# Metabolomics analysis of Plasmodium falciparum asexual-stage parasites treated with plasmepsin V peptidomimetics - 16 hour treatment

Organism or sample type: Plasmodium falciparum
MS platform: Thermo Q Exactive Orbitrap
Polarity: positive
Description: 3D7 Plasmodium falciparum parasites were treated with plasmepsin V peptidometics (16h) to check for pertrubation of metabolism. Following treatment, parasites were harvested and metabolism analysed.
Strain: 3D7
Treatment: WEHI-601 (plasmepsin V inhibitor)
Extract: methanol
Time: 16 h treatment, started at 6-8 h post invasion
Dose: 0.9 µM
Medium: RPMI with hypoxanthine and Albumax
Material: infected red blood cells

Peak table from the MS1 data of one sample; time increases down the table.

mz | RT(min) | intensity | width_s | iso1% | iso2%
301.117 | 4.53 | 2.1e5 | 7 | - | -
87.624 | 4.53 | 2.0e5 | 13 | - | -
647.614 | 4.53 | 1.2e5 | 7 | - | -
87.287 | 4.53 | 1.1e5 | 8 | - | -
192.138 | 4.53 | 9.5e4 | 10 | - | -
87.518 | 4.53 | 9.3e4 | 8 | - | -
250.118 | 4.53 | 6.3e4 | 9 | - | -
90.633 | 4.55 | 1.9e5 | 6 | - | -
829.711 | 4.55 | 1.6e5 | 22 | - | -
660.506 | 4.55 | 1.3e5 | 7 | - | -
737.575 | 4.55 | 9.1e4 | 6 | - | -
839.694 | 4.58 | 2.9e5 | 27 | 45 | -
331.755 | 4.58 | 1.1e5 | 11 | - | -
698.532 | 4.58 | 1.1e5 | 13 | - | -
90.744 | 4.58 | 1.0e5 | 13 | - | -
87.176 | 4.59 | 2.0e5 | 8 | - | -
255.112 | 4.59 | 1.3e5 | 10 | - | -
723.539 | 4.59 | 1.3e5 | 4 | - | -
843.728 | 4.61 | 2.8e5 | 113 | - | -
215.102 | 4.61 | 2.4e5 | 5 | - | -
195.102 | 4.61 | 2.3e5 | 44 | - | -
827.697 | 4.61 | 1.9e5 | 17 | - | -
528.233 | 4.61 | 1.9e5 | 6 | - | -
796.582 | 4.61 | 1.9e5 | 11 | - | -
790.549 | 4.61 | 1.7e5 | 8 | - | -
662.918 | 4.61 | 1.3e5 | 6 | - | -
544.229 | 4.61 | 7.5e4 | 6 | - | -
718.588 | 4.61 | 7.0e4 | 6 | - | -
802.683 | 4.63 | 2.5e5 | 34 | - | -
464.334 | 4.63 | 2.5e5 | 6 | - | -
746.612 | 4.63 | 2.4e5 | 7 | - | -
269.128 | 4.63 | 2.1e5 | 34 | - | -
220.058 | 4.63 | 1.3e5 | 19 | - | -
171.149 | 4.63 | 1.2e5 | 14 | - | -
837.615 | 4.63 | 1.1e5 | 7 | - | -
810.669 | 4.63 | 7.2e4 | 8 | - | -
173.117 | 4.63 | 6.9e4 | 6 | - | -
224.091 | 4.64 | 3.1e5 | 6 | - | -
786.651 | 4.64 | 2.5e5 | 8 | - | -
154.086 | 4.64 | 2.4e5 | 10 | - | -
